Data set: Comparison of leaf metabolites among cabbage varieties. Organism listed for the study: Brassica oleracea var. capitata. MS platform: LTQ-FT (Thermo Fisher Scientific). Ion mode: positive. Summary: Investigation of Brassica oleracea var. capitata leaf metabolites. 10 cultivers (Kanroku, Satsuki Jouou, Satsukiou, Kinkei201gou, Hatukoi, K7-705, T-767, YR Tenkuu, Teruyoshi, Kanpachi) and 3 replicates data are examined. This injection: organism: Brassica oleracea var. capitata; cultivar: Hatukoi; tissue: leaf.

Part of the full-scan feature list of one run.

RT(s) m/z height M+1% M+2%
3358 570.827 1.8e4 - -
3358 1080.221 1.5e4 - -
3358 626.345 1.5e4 - -
3358 819.918 1.3e4 - -
3358 540.622 1.1e4 - -
3358 552.355 8.4e3 - -
3360 534.937 3.9e4 - -
3360 658.270 9.1e3 - -
3360 818.878 7.9e3 - -
3362 829.393 1.2e4 - -
3362 223.467 9.3e3 - -
3364 819.400 7.7e3 - -
3365 546.279 2.0e4 - -
3365 309.001 2.0e4 - -
3365 818.899 1.7e4 - -
3365 223.470 8.4e3 - -
3371 541.282 4.3e4 - -
3371 609.230 2.5e4 - -
3371 570.827 1.6e4 - -
3373 235.179 6.0e4 - -
3374 1080.889 3.2e4 - -
3374 1119.691 9.0e3 - -
3376 818.436 9.0e3 - -
3379 810.339 5.4e4 - -
3379 269.948 2.1e4 - -
3379 309.986 1.8e4 - -
3379 1217.518 1.3e4 60 -
3379 810.477 1.3e4 - -
3379 609.209 1.1e4 - -
3379 540.596 8.5e3 - -
3379 1115.021 8.2e3 - -
3379 811.960 7.6e3 - -
3380 380.032 4.0e4 - -
3380 609.219 1.3e4 - -
3380 553.597 1.1e4 - -
3380 818.938 8.3e3 - -
3380 810.804 7.8e3 - -
3383 1124.724 1.3e4 - -
3385 311.999 2.3e4 - -
3388 235.176 4.1e4 - -
3388 311.988 3.4e4 - -
3388 1102.618 2.4e4 - -
3388 545.944 2.1e4 - -
3388 1080.222 2.0e4 - -
3388 308.997 1.8e4 - -
3388 310.994 1.8e4 - -
3388 608.266 1.7e4 - -
3388 642.275 1.6e4 - -
3388 306.980 1.6e4 - -
3388 265.956 1.4e4 - -
3388 265.951 1.3e4 - -
3388 1122.549 1.2e4 - -
3394 376.033 2.0e4 - -
3394 1233.553 7.8e3 - -
3395 380.034 4.1e4 - -
3395 1123.649 3.0e4 - -
3395 307.989 2.7e4 - -
3395 535.272 1.9e4 - -
3395 835.414 1.2e4 - -
3395 626.345 1.1e4 - -
3395 540.623 1.0e4 73 -
3395 1361.717 9.9e3 - -
3396 810.338 5.3e4 84 -
3396 269.948 2.2e4 - -
3396 309.986 2.0e4 - -
3396 811.459 1.4e4 - -
3396 829.392 1.2e4 - -
3396 818.377 1.0e4 36 -
3396 540.931 8.1e3 - -
3401 818.398 2.3e4 68 -
3401 812.406 1.0e4 - -
3410 1080.556 2.1e4 - -
3411 235.183 4.9e4 - -
3411 570.326 2.3e4 - -
3411 309.986 1.9e4 - -
3411 609.220 1.4e4 - -
3411 555.308 1.3e4 - -
3411 540.604 1.1e4 - -
